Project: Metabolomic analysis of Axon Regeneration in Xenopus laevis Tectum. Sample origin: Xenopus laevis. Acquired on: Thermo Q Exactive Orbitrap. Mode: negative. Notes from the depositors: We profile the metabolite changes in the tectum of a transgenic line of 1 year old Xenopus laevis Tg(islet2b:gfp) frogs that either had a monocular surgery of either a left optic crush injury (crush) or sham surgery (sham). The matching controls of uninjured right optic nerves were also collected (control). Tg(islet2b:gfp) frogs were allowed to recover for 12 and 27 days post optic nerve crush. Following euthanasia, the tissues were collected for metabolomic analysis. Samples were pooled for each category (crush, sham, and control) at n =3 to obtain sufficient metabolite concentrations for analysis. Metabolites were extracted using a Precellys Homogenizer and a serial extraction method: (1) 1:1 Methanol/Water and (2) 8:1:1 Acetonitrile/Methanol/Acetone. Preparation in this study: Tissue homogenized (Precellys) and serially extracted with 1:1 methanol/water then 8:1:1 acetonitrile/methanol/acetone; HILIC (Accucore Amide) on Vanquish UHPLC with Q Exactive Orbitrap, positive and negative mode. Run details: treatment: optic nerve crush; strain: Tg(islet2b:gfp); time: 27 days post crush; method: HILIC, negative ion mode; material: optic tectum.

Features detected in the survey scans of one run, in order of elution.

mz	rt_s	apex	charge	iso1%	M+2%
211.8306	847	2.5e3	-	-	-
190.9279	847	2.4e3	-	-	-
213.9703	847	2.4e3	-	-	-
156.8859	847	2.4e3	-	-	-
168.8314	847	2.3e3	-	-	-
228.9028	847	2.3e3	-	-	-
87.7218	847	2.3e3	-	-	-
231.9211	847	2.2e3	-	-	-
215.8682	847	2.2e3	-	-	-
789.4811	847	2.2e3	-	-	-
284.0811	847	2.2e3	-	-	-
163.9879	847	2.2e3	-	-	-
232.1091	847	2.0e3	-	-	-
282.0674	847	1.9e3	-	-	-
225.8464	847	1.9e3	-	-	-
144.0343	847	1.9e3	-	-	-
168.8569	847	1.7e3	-	-	-
634.7240	847	1.7e3	-	-	-
243.7552	847	1.7e3	-	-	-
204.8710	847	1.7e3	-	-	-
192.0195	847	1.6e3	-	-	-
144.9060	847	1.6e3	-	-	-
105.9593	847	1.6e3	-	-	-
473.7069	847	1.6e3	-	-	-
135.9200	847	1.2e3	-	-	-
146.0314	847	1.0e3	-	-	-
789.4534	848	1.9e3	-	-	-
130.9557	849	2.5e3	-	-	-
260.1407	849	1.4e3	-	-	-
154.9179	849	1.3e3	-	-	-
165.9850	849	1.3e3	-	-	-
206.9442	849	1.2e3	-	-	-
340.6836	850	1.1e3	-	-	-
241.7578	851	1.3e3	-	-	-
119.0339	853	1.9e4	-	-	-
421.2271	853	1.9e4	-	-	-
140.9118	853	1.6e4	-	-	-
129.9748	853	1.2e4	-	-	-
142.9089	853	1.1e4	-	-	-
116.9274	853	9.0e3	-	-	-
170.9435	853	8.5e3	-	-	-
316.9481	853	8.3e3	-	-	-
166.8342	853	8.1e3	-	-	-
194.9882	853	7.8e3	-	-	-
262.9763	853	7.6e3	-	-	-
116.0028	853	7.0e3	-	-	-
264.9347	853	7.0e3	-	-	-
256.8220	853	5.7e3	-	-	-
467.7158	853	5.6e3	-	-	-
110.8979	853	5.6e3	-	-	-
256.9943	853	4.8e3	-	-	-
179.9021	853	4.8e3	-	-	-
238.9316	853	4.8e3	-	-	-
169.8733	853	4.7e3	-	-	-
196.0723	853	3.3e3	-	-	-
339.2003	853	3.2e3	-	-	-
332.9221	853	3.0e3	-	-	-
171.8703	853	3.0e3	-	-	-
157.8715	853	2.8e3	-	-	-
203.9468	853	2.6e3	-	-	-
265.8511	853	2.6e3	-	-	-
233.9182	853	2.6e3	-	-	-
114.9888	853	2.3e3	-	-	-
126.9793	853	2.2e3	-	-	-
158.8830	853	2.0e3	-	-	-
171.8310	853	1.8e3	-	-	-
119.9928	853	1.5e3	-	-	-
192.0509	853	1.4e3	-	-	-
87.7136	853	1.3e3	-	-	-
178.8147	853	9.9e2	-	-	-
87.7201	857	1.0e3	-	-	-
789.4390	858	1.4e3	-	-	-
160.8418	859	1.5e4	-	-	-
87.7158	861	2.1e3	-	-	-
128.9585	862	1.7e4	-	-	-
180.9724	862	1.2e4	-	-	-
241.7579	862	1.2e3	-	-	-
258.9913	862	9.2e2	-	-	-
164.8357	864	3.4e4	-	-	-
161.8414	864	2.6e4	-	-	-
92.0058	864	2.6e4	-	-	-
92.9268	864	2.0e4	-	-	-
102.9557	864	2.0e4	-	-	-
94.9239	864	1.4e4	-	-	-
167.9310	864	1.1e4	-	-	-
209.8334	864	1.1e4	-	-	-
203.7987	864	1.1e4	-	-	-
439.6846	864	9.9e3	-	-	-
93.0067	864	9.7e3	-	-	-
214.1347	864	7.8e3	-	-	-
125.8992	864	7.6e3	-	-	-
443.6787	864	7.4e3	-	-	-
158.8459	864	7.2e3	-	-	-
107.9927	864	6.9e3	-	-	-
166.8342	864	6.2e3	-	-	-
94.9893	864	5.8e3	-	-	-
116.0028	864	5.7e3	-	-	-
196.9466	864	5.1e3	-	-	-
236.0960	864	4.8e3	-	-	-
150.8858	864	4.7e3	-	-	-
125.8981	864	4.3e3	-	-	-
467.7159	864	4.2e3	-	-	-
117.9999	864	4.1e3	-	-	-
110.8979	864	4.1e3	-	-	-
177.8441	864	4.0e3	-	-	-
166.8359	864	4.0e3	-	-	-
155.8648	864	4.0e3	-	-	-
222.0801	864	3.9e3	-	-	-
254.9972	864	3.9e3	-	-	-
256.8220	864	3.8e3	-	-	-
169.8733	864	3.8e3	-	-	-
245.9474	864	3.7e3	-	-	-
469.7130	864	3.6e3	-	-	-
189.9310	864	3.4e3	-	-	-
166.8324	864	3.2e3	-	-	-
197.0380	864	3.1e3	-	-	-
199.0350	864	2.9e3	-	-	-
179.9021	864	2.8e3	-	-	-
187.8605	864	2.7e3	-	-	-
96.9209	864	2.6e3	-	-	-
120.9268	864	2.4e3	-	-	-
258.8192	864	2.4e3	-	-	-
445.6755	864	2.2e3	-	-	-
144.0343	864	2.0e3	-	-	-
114.9888	864	1.8e3	-	-	-
142.8957	864	1.8e3	-	-	-
218.8170	864	1.6e3	-	-	-
163.9879	864	1.6e3	-	-	-
240.0644	864	1.5e3	-	-	-
158.9383	864	1.5e3	-	-	-
265.1483	864	9.2e2	-	-	-
207.8364	865	3.3e4	-	-	-
219.8551	865	2.8e4	-	-	-
134.8651	865	2.8e4	-	-	-
221.8522	865	2.4e4	-	-	-
159.8444	865	2.2e4	-	-	-
136.8621	865	1.9e4	-	-	-
123.9010	865	1.7e4	-	-	-
259.8165	865	1.5e4	-	-	-
164.8387	865	1.4e4	-	-	-
421.2272	865	1.4e4	-	-	-
381.1605	865	1.3e4	-	-	-
140.9118	865	1.3e4	-	-	-
119.0339	865	1.2e4	-	-	-
116.9274	865	9.6e3	-	-	-
127.0003	865	9.5e3	-	-	-
119.9459	865	8.8e3	-	-	-
148.0065	865	8.7e3	-	-	-
248.9606	865	8.3e3	-	-	-
163.8385	865	8.2e3	-	-	-
223.8493	865	8.0e3	-	-	-
136.8610	865	7.2e3	-	-	-
129.9748	865	7.0e3	-	-	-
186.1032	865	6.7e3	-	-	-
441.6816	865	6.6e3	-	-	-
135.9700	865	6.1e3	-	-	-
153.8677	865	5.8e3	-	-	-
118.9297	865	5.6e3	-	-	-
200.1189	865	5.5e3	-	-	-
146.9651	865	5.3e3	-	-	-
108.9008	865	4.6e3	-	-	-
221.0527	865	4.2e3	-	-	-
170.9436	865	4.2e3	-	-	-
138.8592	865	3.8e3	-	-	-
316.9482	865	3.5e3	-	-	-
152.8829	865	3.5e3	-	-	-
169.9280	865	3.4e3	-	-	-
173.0844	865	3.2e3	-	-	-
238.9316	865	3.0e3	-	-	-
311.1690	865	3.0e3	-	-	-
437.6878	865	3.0e3	-	-	-
179.8413	865	2.7e3	-	-	-
91.0043	865	2.4e3	-	-	-
87.7163	865	1.7e3	-	-	-
298.0966	865	1.6e3	-	-	-
215.0325	865	1.5e3	-	-	-
157.8716	865	1.5e3	-	-	-
277.1308	865	6.3e2	-	-	-
134.8937	866	2.7e4	-	-	-
211.9730	866	2.6e3	-	-	-
242.0018	866	1.4e3	-	-	-
260.1407	866	8.8e2	-	-	-
169.8628	869	1.3e3	-	-	-
256.9195	870	1.3e3	-	-	-
210.0710	870	7.3e2	-	-	-
127.0003	871	1.0e4	-	-	-
316.9481	871	4.0e3	-	-	-
262.9764	871	3.8e3	-	-	-
160.9146	871	1.8e3	-	-	-
134.8936	872	1.8e4	-	-	-
188.8969	873	1.1e4	-	-	-
87.7149	874	1.8e3	-	-	-
636.3418	878	6.2e2	-	-	-
92.0058	879	2.2e4	-	-	-
190.8940	879	1.7e4	-	-	-
221.8520	879	1.5e4	-	-	-
94.9239	879	1.5e4	-	-	-
102.9557	879	1.3e4	-	-	-
144.9225	879	1.1e4	-	-	-
136.8907	879	9.7e3	-	-	-
